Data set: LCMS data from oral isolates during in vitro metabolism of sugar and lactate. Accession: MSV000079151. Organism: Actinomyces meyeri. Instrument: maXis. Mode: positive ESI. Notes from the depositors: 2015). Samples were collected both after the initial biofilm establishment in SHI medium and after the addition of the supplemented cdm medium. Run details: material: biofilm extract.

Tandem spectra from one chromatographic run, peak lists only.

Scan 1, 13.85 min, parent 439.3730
107.9625; 1 / 127.1107; 1 / 167.9930; 1 / 184.1693; 1 / 230.1924; 2 / 315.0046; 1 / 354.8622; 2 / 373.0435; 1 / 437.3531; 2 / 439.3762; 100

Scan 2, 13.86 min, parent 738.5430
150.1257; 33 / 173.1209; 20 / 226.9570; 26 / 362.9266; 22 / 367.1970; 21 / 467.1073; 25 / 468.1096; 24 / 735.5330; 63 / 736.5242; 23 / 738.5510; 100

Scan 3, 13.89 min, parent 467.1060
197.0533; 14 / 226.9548; 17 / 265.9622; 19 / 314.2703; 14 / 427.2997; 17 / 464.3179; 19 / 464.3590; 18 / 465.3695; 100 / 465.4259; 26 / 467.1105; 57

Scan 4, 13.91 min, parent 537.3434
135.0020; 14 / 151.1351; 14 / 265.9638; 15 / 284.2919; 17 / 336.9290; 22 / 497.3806; 26 / 498.3787; 15 / 499.3718; 14 / 535.3412; 18 / 537.3453; 100

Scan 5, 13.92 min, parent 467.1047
139.1400; 13 / 185.0075; 15 / 270.9807; 14 / 366.2935; 14 / 396.0986; 14 / 464.3655; 38 / 464.4304; 27 / 465.3135; 18 / 465.3700; 100 / 467.0980; 15

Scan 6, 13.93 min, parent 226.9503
90.9757; 57 / 97.1003; 50 / 111.1144; 46 / 117.9803; 58 / 140.9866; 52 / 158.0935; 52 / 158.9642; 83 / 161.9706; 50 / 211.1228; 100 / 225.1322; 53

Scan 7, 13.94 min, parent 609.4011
150.1277; 44 / 200.9539; 16 / 310.3032; 19 / 336.9316; 14 / 441.2166; 27 / 497.2826; 36 / 498.2849; 15 / 606.5750; 14 / 607.3831; 14 / 609.4032; 100

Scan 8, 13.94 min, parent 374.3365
105.0685; 2 / 171.0038; 2 / 179.0628; 3 / 277.1859; 3 / 329.2992; 2 / 357.2432; 2 / 369.7834; 2 / 372.2624; 3 / 372.3865; 2 / 374.3389; 100

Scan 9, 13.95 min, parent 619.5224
150.1266; 99 / 289.9426; 38 / 331.9498; 28 / 353.9518; 34 / 373.9645; 28 / 393.9708; 35 / 415.9749; 26 / 540.0059; 93 / 617.5138; 100 / 619.5247; 58

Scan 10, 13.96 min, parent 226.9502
111.1139; 53 / 158.9681; 70 / 159.9658; 56 / 167.0683; 68 / 168.1478; 59 / 169.0885; 85 / 184.0983; 100 / 184.2067; 70 / 186.1110; 78 / 211.1083; 67

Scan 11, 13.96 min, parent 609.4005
150.1279; 29 / 158.9631; 11 / 200.9507; 9 / 336.9319; 9 / 441.2201; 33 / 442.2106; 10 / 497.2811; 25 / 498.2804; 10 / 607.3846; 23 / 609.4055; 100

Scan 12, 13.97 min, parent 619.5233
150.1278; 61 / 269.9410; 39 / 331.9563; 44 / 393.9713; 38 / 413.9720; 74 / 476.9926; 39 / 540.0079; 100 / 558.0053; 39 / 617.5105; 80 / 619.5240; 99

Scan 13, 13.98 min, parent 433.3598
107.0524; 19 / 151.1547; 17 / 167.9926; 14 / 184.8830; 21 / 226.9516; 69 / 430.3783; 15 / 431.3293; 19 / 431.3835; 22 / 431.4442; 16 / 433.3637; 100

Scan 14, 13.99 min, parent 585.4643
134.9987; 19 / 150.1280; 83 / 158.9643; 26 / 285.2084; 18 / 380.9455; 18 / 582.5232; 20 / 582.6202; 32 / 583.1910; 19 / 583.3219; 29 / 585.4693; 100

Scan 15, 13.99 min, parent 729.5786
128.1427; 8 / 137.1145; 9 / 151.1229; 8 / 217.1042; 11 / 261.1363; 8 / 543.4904; 8 / 685.4308; 10 / 686.4349; 13 / 727.4620; 23 / 729.5850; 100

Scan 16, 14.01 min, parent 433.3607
132.9886; 10 / 133.1056; 10 / 167.9978; 18 / 177.0499; 11 / 226.9491; 45 / 366.0157; 10 / 430.3629; 15 / 430.4611; 10 / 431.3234; 21 / 433.3604; 100

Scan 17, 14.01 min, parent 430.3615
90.9767; 13 / 158.9674; 20 / 172.1194; 12 / 226.9515; 100 / 227.9544; 17 / 360.1681; 11 / 387.2213; 11 / 411.3658; 14 / 428.4147; 11 / 430.3638; 52

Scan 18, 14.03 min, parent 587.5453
135.0020; 14 / 136.1142; 13 / 150.1272; 49 / 151.1319; 16 / 316.2173; 8 / 451.3583; 14 / 547.2538; 11 / 585.4662; 24 / 586.0427; 9 / 587.5508; 100

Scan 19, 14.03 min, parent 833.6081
150.1285; 13 / 158.9630; 12 / 173.0768; 13 / 226.9479; 20 / 596.8378; 12 / 679.6742; 13 / 697.4843; 24 / 831.5989; 16 / 831.6920; 12 / 833.6131; 100

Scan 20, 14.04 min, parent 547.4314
136.1119; 15 / 150.1294; 62 / 216.9282; 19 / 255.9268; 15 / 311.2891; 16 / 508.5485; 75 / 509.5465; 23 / 545.3693; 19 / 545.4435; 24 / 547.4361; 100

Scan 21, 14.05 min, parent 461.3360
130.1601; 10 / 133.0987; 10 / 134.9997; 9 / 180.1216; 9 / 195.0589; 19 / 226.9487; 16 / 421.3400; 12 / 458.4683; 14 / 459.3718; 12 / 461.3376; 100

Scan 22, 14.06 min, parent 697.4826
135.0061; 6 / 145.0469; 7 / 150.1306; 6 / 183.1705; 7 / 362.9381; 6 / 441.2384; 13 / 497.3286; 8 / 498.3094; 6 / 695.5192; 7 / 697.4838; 100

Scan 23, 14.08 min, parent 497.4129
454.3726; 4 / 455.3298; 6 / 456.3275; 5 / 457.3499; 5 / 459.3106; 7 / 494.5706; 5 / 495.3628; 5 / 495.4671; 5 / 495.5690; 9 / 497.4160; 100

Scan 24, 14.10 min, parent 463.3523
135.0021; 12 / 158.9668; 21 / 188.9044; 13 / 212.1478; 14 / 223.1484; 14 / 260.9500; 32 / 425.3358; 12 / 460.4907; 14 / 461.3378; 92 / 463.3564; 100

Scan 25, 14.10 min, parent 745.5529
150.1269; 40 / 151.1294; 12 / 158.9606; 6 / 270.9838; 6 / 404.9178; 6 / 624.7442; 6 / 699.1971; 6 / 743.5751; 9 / 743.9843; 6 / 745.5589; 100

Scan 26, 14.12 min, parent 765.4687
150.1278; 6 / 226.9550; 5 / 239.2337; 6 / 441.2460; 13 / 469.2773; 6 / 497.3165; 11 / 697.4857; 100 / 698.4924; 33 / 699.4886; 12 / 765.4666; 9

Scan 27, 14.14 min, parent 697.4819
150.1254; 5 / 173.0791; 4 / 183.1704; 4 / 217.1038; 5 / 313.2773; 4 / 419.2607; 4 / 441.2440; 16 / 497.3087; 4 / 498.3131; 4 / 697.4858; 100

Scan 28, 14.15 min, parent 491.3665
95.0851; 7 / 111.1118; 7 / 167.9953; 32 / 226.9522; 7 / 447.3339; 7 / 451.3558; 12 / 453.3215; 10 / 488.4291; 8 / 489.4130; 8 / 491.3684; 100

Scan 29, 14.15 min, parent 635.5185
136.1107; 16 / 150.1271; 88 / 151.1302; 14 / 158.9640; 15 / 226.9483; 20 / 430.9095; 13 / 632.5599; 19 / 633.4811; 24 / 633.5537; 19 / 635.5208; 100

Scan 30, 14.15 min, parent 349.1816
123.0775; 16 / 129.9900; 27 / 158.9656; 16 / 164.1410; 11 / 167.9905; 11 / 305.2929; 9 / 321.1380; 10 / 331.3321; 9 / 347.2075; 11 / 349.1850; 100
